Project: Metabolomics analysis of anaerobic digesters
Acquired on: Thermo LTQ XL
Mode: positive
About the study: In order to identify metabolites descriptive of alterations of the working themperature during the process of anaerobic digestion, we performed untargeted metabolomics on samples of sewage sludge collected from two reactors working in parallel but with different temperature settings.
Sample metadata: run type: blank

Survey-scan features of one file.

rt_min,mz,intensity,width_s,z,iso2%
3.05,288.117,1.1e4,20,-,-
3.05,239.106,6.1e3,11,-,-
3.07,358.368,1.4e4,55,-,-
3.07,114.892,9.9e3,17,-,-
3.07,82.052,7.0e3,26,-,-
3.07,166.106,6.0e3,5,-,-
3.07,100.112,5.8e3,27,-,-
3.08,88.075,2.8e5,22,-,-
3.10,96.921,1.2e4,35,-,-
3.11,114.893,6.3e3,6,-,-
3.13,81.044,8.9e3,16,-,-
3.13,124.087,6.8e3,10,-,-
3.14,364.342,6.7e3,36,-,-
3.14,300.201,5.6e3,22,-,-
3.16,120.966,8.1e3,6,-,-
3.18,165.113,1.1e4,30,-,-
3.18,284.221,6.2e3,5,-,-
3.21,144.982,2.9e4,107,-,-
3.21,82.052,6.6e3,22,-,-
3.22,88.075,3.0e5,11,-,-
3.22,74.096,4.5e4,45,-,-
3.22,166.974,1.6e4,8,-,-
3.22,268.097,1.5e4,6,-,-
3.22,356.352,1.2e4,10,-,-
3.22,391.224,6.8e3,55,-,-
3.24,112.896,1.6e4,9,-,-
3.25,286.120,1.6e4,49,-,-
3.25,104.992,1.5e4,13,-,-
3.25,286.106,1.2e4,14,-,-
3.27,391.284,8.0e3,36,-,-
3.27,89.079,5.3e3,27,-,-
3.30,81.987,5.2e4,53,-,-
3.32,83.060,2.9e4,78,-,-
3.32,325.072,1.6e4,20,-,-
3.32,165.113,1.0e4,11,-,-
3.32,289.112,6.8e3,14,-,-
3.32,125.070,5.1e3,10,-,-
3.33,316.321,5.4e3,22,-,-
3.35,112.050,5.7e3,19,-,-
3.36,136.061,6.6e3,36,-,-
3.36,166.106,5.6e3,23,-,-
3.36,419.276,5.2e3,43,-,-
3.38,288.117,1.2e4,16,-,-
3.39,711.070,6.0e3,39,-,-
3.41,88.075,2.9e5,6,-,-
3.41,101.071,6.3e4,33,-,-
3.41,111.066,4.8e4,163,-,-
3.41,377.326,5.5e3,45,-,-
3.43,81.044,9.5e3,18,-,-
3.43,380.337,5.3e3,29,-,-
3.44,79.991,7.8e3,13,-,-
3.44,80.948,6.6e3,8,-,-
3.44,206.024,6.0e3,16,-,-
3.44,286.125,5.4e3,22,-,-
3.46,152.959,1.9e4,7,-,-
3.47,114.091,1.8e4,37,-,-
3.47,368.028,6.1e3,12,-,-
3.47,331.340,5.1e3,19,-,-
3.47,523.303,5.1e3,12,-,-
3.50,286.108,2.1e4,6,-,-
3.52,88.075,3.2e5,10,-,-
3.52,164.110,2.1e5,26,-,-
3.52,286.121,1.2e4,34,-,-
3.52,131.081,9.5e3,15,-,-
3.52,496.420,7.6e3,66,-,-
3.52,79.029,5.9e3,37,-,-
3.52,286.129,5.6e3,8,-,-
3.52,239.105,5.5e3,8,-,-
3.54,114.091,1.7e4,15,-,-
3.54,326.067,1.6e4,12,-,-
3.54,122.096,6.7e3,53,-,-
3.54,89.034,5.6e3,25,-,-
3.57,326.068,7.7e3,9,-,-
3.58,60.044,3.6e5,5,-,-
3.60,124.086,1.2e4,64,-,-
3.60,371.298,1.0e4,25,-,-
3.61,193.143,8.1e3,41,-,-
3.63,113.045,5.7e3,79,-,-
3.64,228.195,8.5e3,74,-,-
3.68,89.079,7.5e3,32,-,-
3.68,377.326,5.7e3,16,-,-
3.69,325.073,1.8e4,28,-,-
3.69,95.060,6.7e3,31,-,-
3.69,567.328,5.8e3,6,-,-
3.69,166.097,5.7e3,67,-,-
3.69,59.061,5.7e3,4,-,-
3.69,359.371,5.5e3,7,-,-
3.69,227.127,5.4e3,22,-,-
3.71,131.081,7.8e3,4,-,-
3.71,286.099,6.6e3,24,-,-
3.71,168.068,5.4e3,23,-,-
3.71,540.446,5.3e3,23,-,-
3.74,165.113,8.3e3,20,-,-
3.75,152.959,1.9e4,6,-,-
3.77,288.117,1.1e4,24,-,-
3.77,286.104,9.5e3,8,-,-
3.79,482.404,1.6e4,86,1,-
3.79,239.106,5.6e3,50,-,-
3.82,88.075,3.0e5,17,-,-
3.82,364.342,5.6e3,21,-,-
3.83,415.324,9.9e3,10,-,-
3.83,79.029,9.0e3,6,-,-
3.83,112.050,5.1e3,25,-,-
3.85,60.044,3.7e5,7,-,-
3.85,59.061,6.5e3,14,-,-
3.86,286.127,6.0e3,8,-,-
3.86,303.308,5.6e3,23,-,-
3.88,268.103,1.5e4,17,-,-
3.88,100.112,6.0e3,21,-,-
3.89,164.110,1.8e5,8,-,-
3.89,81.044,6.2e3,18,-,-
3.91,325.073,1.2e4,18,-,-
3.93,59.060,4.0e5,11,-,-
3.94,482.408,7.9e3,8,-,-
3.94,286.100,5.7e3,15,-,-
3.96,244.190,1.7e4,15,-,-
3.96,286.122,1.0e4,20,-,-
3.96,226.180,6.5e3,23,-,-
3.96,408.368,6.2e3,16,-,-
3.97,330.336,2.3e4,118,-,-
3.97,553.208,8.4e3,7,-,-
3.97,289.113,7.1e3,13,-,-
3.97,316.320,5.5e3,42,-,-
4.00,104.992,1.9e4,15,-,-
4.00,80.947,7.7e3,5,-,-
4.02,104.992,1.3e4,9,-,-
4.04,380.336,5.2e3,14,-,-
4.05,60.044,3.5e5,4,-,-
4.08,88.075,2.9e5,7,-,-
4.08,198.923,6.0e3,9,-,-
4.13,60.044,3.9e5,8,-,-
4.13,286.121,1.5e4,6,-,-
4.15,101.071,9.3e4,50,-,-
4.15,105.042,1.7e4,50,-,-
4.15,165.109,7.0e3,24,-,-
4.16,88.075,2.8e5,5,-,-
4.16,325.072,1.1e4,10,-,-
4.16,523.302,6.8e3,33,-,-
4.18,59.060,4.0e5,13,-,-
4.18,164.110,1.7e5,6,-,-
4.18,284.222,1.0e4,15,-,-
4.18,288.117,7.6e3,13,-,-
4.19,268.097,1.2e4,27,-,-
4.21,286.107,1.7e4,15,-,-
4.24,60.044,3.8e5,7,-,-
4.26,286.105,1.5e4,19,-,-
4.26,122.096,6.7e3,20,-,-
4.27,59.060,3.5e5,7,-,-
4.29,711.071,7.4e3,8,-,-
4.29,715.064,6.0e3,53,-,-
4.30,60.044,3.7e5,3,-,-
4.30,325.073,1.5e4,20,-,-
4.30,165.113,1.2e4,37,-,-
4.30,59.061,6.1e3,8,-,-
4.32,368.028,5.7e3,37,-,-
4.33,60.044,3.6e5,4,-,-
4.35,164.110,2.3e5,22,-,-
4.35,288.117,9.8e3,20,-,-
4.35,124.087,5.3e3,7,-,-
4.36,59.060,4.0e5,8,-,-
4.36,60.044,4.0e5,7,-,-
4.36,286.123,1.1e4,11,-,-
4.38,286.128,5.6e3,8,-,-
4.40,713.067,8.6e3,8,-,-
4.44,104.992,1.5e4,23,-,-
4.46,380.337,6.5e3,8,-,-
4.46,235.190,5.4e3,4,-,-
4.52,59.060,3.6e5,4,-,-
4.54,88.075,2.9e5,5,-,-
4.54,268.097,1.5e4,7,-,-
4.54,168.068,5.4e3,27,-,-
4.55,302.305,2.3e4,171,-,-
4.55,114.091,1.4e4,7,-,-
4.55,82.052,8.0e3,25,-,-
4.55,79.029,6.1e3,28,-,-
4.57,88.075,3.0e5,7,-,-
4.57,105.042,1.9e4,28,-,-
4.57,56.049,6.6e3,76,-,-
4.57,289.113,6.2e3,40,-,-
4.57,634.451,5.7e3,9,-,-
4.57,286.100,5.2e3,9,-,-
4.58,96.921,1.4e4,10,-,-
4.58,286.122,1.3e4,12,-,-
4.58,81.044,1.0e4,7,-,-
4.58,165.113,9.8e3,13,-,-
4.58,129.077,6.3e3,106,-,-
4.61,88.075,2.9e5,12,-,-
4.63,60.044,4.0e5,6,-,-
4.65,164.110,2.6e5,8,1,-
4.65,101.071,8.8e4,14,-,-
4.66,286.106,9.8e3,14,-,-
4.66,89.079,8.6e3,10,-,-
4.68,288.117,1.2e4,14,-,-
4.68,172.152,5.9e3,8,-,-
4.68,419.276,5.3e3,42,-,-
4.71,286.108,1.8e4,6,-,-
4.71,394.352,1.3e4,8,-,-
4.71,165.113,1.3e4,5,-,-
4.74,60.044,3.9e5,6,-,-
4.74,96.921,1.4e4,7,-,-
4.74,114.091,8.6e3,8,-,-
4.74,131.081,6.8e3,10,-,-
4.74,67.029,5.6e3,31,-,-
4.77,114.893,8.6e3,6,-,-
4.79,171.149,7.3e4,165,-,-
4.79,326.066,1.4e4,22,-,-
4.79,172.133,6.7e3,28,-,-
4.79,95.024,5.9e3,22,-,-
4.80,354.285,5.8e3,19,-,-
4.80,274.238,5.6e3,10,-,-
4.80,98.918,5.4e3,26,-,-
4.82,325.073,1.8e4,27,-,-
4.82,100.112,5.2e3,34,-,-
4.85,438.378,1.3e4,71,-,-
4.85,206.024,7.1e3,10,-,-
4.85,136.061,5.8e3,52,-,-
4.86,146.980,5.6e3,9,-,-
4.88,397.295,8.1e3,31,-,-
4.88,368.028,6.2e3,11,-,-
4.90,88.075,2.8e5,19,-,-
4.90,286.120,1.8e4,23,-,-
4.90,526.430,1.1e4,41,-,-
4.90,570.457,7.5e3,32,-,-
4.91,105.042,1.8e4,19,-,-
4.91,120.966,1.0e4,8,-,-
4.91,82.052,7.1e3,43,-,-
4.91,567.328,5.6e3,15,-,-
4.93,81.044,7.0e3,14,-,-
4.94,286.098,7.0e3,26,-,-
4.94,61.047,6.0e3,22,-,-
4.97,83.060,2.6e4,73,-,-
5.01,101.071,1.0e5,21,-,-
5.01,268.103,1.7e4,68,-,-
5.02,79.029,7.5e3,15,-,-
5.04,512.414,7.7e3,7,-,-
5.04,375.250,5.2e3,12,-,-
5.07,164.110,3.3e5,23,-,-
5.08,326.067,1.4e4,30,-,-
5.10,325.073,2.1e4,8,-,-
5.11,88.075,2.6e5,5,-,-
5.11,165.113,1.9e4,13,-,-
5.11,113.045,5.2e3,25,-,-
5.11,288.120,5.2e3,12,-,-
5.13,166.097,6.3e3,49,-,-
5.15,120.966,1.4e4,8,-,-
5.15,145.097,6.3e3,9,-,-
5.16,104.992,4.1e4,6,-,-
5.16,105.042,2.0e4,14,-,-
5.16,165.113,1.9e4,8,-,-
5.16,590.425,1.6e4,46,-,-
5.16,289.113,7.3e3,12,-,-
5.18,120.966,3.0e4,5,-,-
5.19,81.044,7.1e3,15,-,-
5.22,65.019,1.4e4,28,-,-
5.22,114.893,1.1e4,8,-,-
5.22,391.284,9.9e3,8,-,-
5.22,168.122,6.0e3,6,-,-
5.22,61.047,5.9e3,17,-,-
5.24,370.295,3.3e4,281,-,-
5.24,286.107,2.0e4,12,-,-
5.24,286.122,1.7e4,17,-,-
5.24,64.015,1.2e4,16,-,-
5.24,378.321,1.0e4,44,-,-
5.24,350.326,8.9e3,37,-,-
5.24,80.947,7.6e3,26,-,-
5.24,270.093,5.1e3,20,-,-
5.25,326.067,2.3e4,14,-,-
5.25,98.919,9.1e3,15,-,-
5.25,286.127,7.1e3,33,-,-
5.27,88.075,2.5e5,13,-,-
5.27,81.044,7.3e3,6,-,-
5.27,310.092,6.9e3,18,-,-
5.27,286.099,6.3e3,21,-,-
5.27,380.337,5.4e3,12,-,-
5.28,210.079,9.0e3,37,-,-
5.28,419.276,7.4e3,31,-,-
5.30,286.130,6.3e3,9,-,-
5.30,591.429,5.5e3,9,-,-
5.30,309.098,5.2e3,48,-,-
5.31,288.117,1.3e4,35,-,-
5.31,289.113,8.7e3,21,-,-
5.31,89.034,6.1e3,6,-,-
5.33,268.103,1.8e4,36,-,-
5.33,195.122,8.7e3,54,-,-
5.35,89.079,6.6e3,30,-,-
5.36,325.073,2.5e4,14,-,-
5.36,114.892,1.3e4,22,-,-
5.36,468.389,7.7e3,34,-,-
5.36,288.253,5.1e3,5,-,-
5.38,285.973,5.3e3,40,-,-
5.39,372.347,1.1e4,63,-,-
5.39,364.091,8.3e3,55,-,-
5.41,112.050,1.0e4,21,-,-
5.42,105.042,3.4e4,30,-,-
5.42,114.091,1.5e4,51,-,-
5.42,571.220,1.2e4,28,-,-
5.44,414.321,2.6e4,284,-,-
5.44,182.948,1.8e4,22,-,-
5.44,503.376,1.3e4,18,-,-
5.44,131.081,1.2e4,12,-,-
5.44,397.294,8.0e3,26,-,-
5.44,269.102,5.3e3,26,-,-
5.44,79.029,5.3e3,13,-,-
5.45,268.098,1.3e4,14,-,-
5.45,553.209,1.1e4,6,-,-
5.45,591.429,5.7e3,40,-,-
5.45,408.368,5.5e3,17,-,-
5.47,60.044,3.5e5,5,-,-
5.47,140.001,2.7e4,46,-,-
5.47,609.175,1.4e4,25,-,-
5.47,164.113,5.2e3,6,-,-
5.48,83.060,2.9e4,37,-,-
5.48,122.096,6.9e3,10,-,-
5.48,473.931,6.5e3,7,-,-
5.48,611.354,5.3e3,13,-,-
5.50,111.066,4.9e4,77,-,-
5.50,275.277,8.3e3,46,-,-
5.50,189.052,6.3e3,6,-,-
5.51,88.075,2.1e5,10,-,-
5.51,286.129,7.7e3,10,-,-
5.51,286.099,6.3e3,7,-,-
5.51,507.328,5.1e3,10,-,-
5.53,325.073,2.7e4,22,-,-
5.55,459.350,9.8e3,17,-,-
5.56,166.974,1.8e4,18,-,-
5.56,81.044,8.5e3,15,-,-
5.56,217.105,5.6e3,18,-,-
5.58,286.107,2.1e4,18,-,-
5.58,114.892,1.9e4,14,-,-
5.58,198.922,1.1e4,6,-,-
5.59,102.033,6.2e3,33,-,-
5.61,146.980,1.5e4,13,-,-
5.61,225.134,5.7e3,9,-,-
5.62,101.071,2.0e5,25,-,-
5.64,60.044,2.9e5,8,1,-
5.64,181.028,2.9e4,42,-,-
5.64,268.097,2.3e4,9,-,-
5.64,350.326,7.0e3,19,-,-
5.64,64.016,6.8e3,6,-,-
5.65,60.044,3.5e5,21,1,-
5.65,286.122,1.8e4,9,-,-
5.65,65.019,1.2e4,15,-,-
5.65,80.948,9.2e3,20,-,-
5.65,194.854,7.8e3,21,-,-
5.65,95.060,5.5e3,16,-,-
5.67,101.071,2.2e5,5,-,-
5.67,81.520,1.3e4,18,-,-
5.67,289.113,6.5e3,25,-,-
5.68,118.086,4.8e4,34,-,-
5.70,268.103,1.7e4,4,-,-
5.70,186.995,5.3e3,6,-,-
5.71,611.354,7.1e3,7,-,-
5.75,398.002,3.1e4,42,-,-
5.75,251.185,6.7e3,6,-,-
5.76,123.940,9.6e3,35,-,-
5.76,375.250,6.9e3,18,-,-
5.78,325.073,2.7e4,17,-,-
5.78,152.959,1.7e4,23,-,-
5.78,399.999,1.4e4,38,-,-
5.78,384.025,1.0e4,31,-,-
5.79,101.071,2.7e5,4,-,-
5.79,308.095,7.2e4,64,1,8
5.79,326.066,2.1e4,10,-,-
5.79,168.933,1.3e4,22,-,-
5.79,268.103,1.1e4,21,-,-
5.79,117.113,1.1e4,6,-,-
5.79,199.180,9.9e3,7,-,-
5.79,56.049,7.2e3,41,-,-
5.79,309.098,6.4e3,26,-,-
5.79,199.188,6.2e3,17,-,-
5.81,136.940,2.4e4,52,-,-
5.81,382.028,2.0e4,41,-,-
5.81,165.109,2.0e4,23,-,-
5.81,268.097,1.9e4,4,-,-
5.81,391.224,8.0e3,79,-,-
5.81,186.828,5.6e3,33,-,-
5.82,198.922,6.0e3,21,-,-
5.82,116.891,5.5e3,25,-,-
5.85,101.071,3.0e5,9,-,-
5.85,326.378,7.7e3,11,-,-
5.87,112.895,1.4e5,29,-,-
5.87,123.091,7.3e4,23,-,-
5.87,96.921,4.7e4,32,-,-
5.88,286.107,1.2e4,15,-,-
5.88,164.106,1.1e4,17,-,-
5.90,372.347,5.7e3,24,-,-
5.90,225.134,5.2e3,13,-,-
5.91,60.044,2.9e5,6,-,-
5.91,120.966,3.8e4,34,-,-
5.93,139.914,2.0e4,24,-,-
5.93,95.024,7.6e3,43,-,-
5.93,65.019,6.0e3,13,-,-
5.93,233.078,5.3e3,8,-,-
5.96,213.113,5.2e3,14,-,-
5.98,104.992,6.5e4,13,-,-
5.98,114.892,2.3e4,30,-,-
5.98,98.918,1.3e4,24,-,-
5.98,83.060,1.2e4,34,-,-
5.98,471.934,6.5e3,42,-,-
5.98,570.456,6.2e3,10,-,-
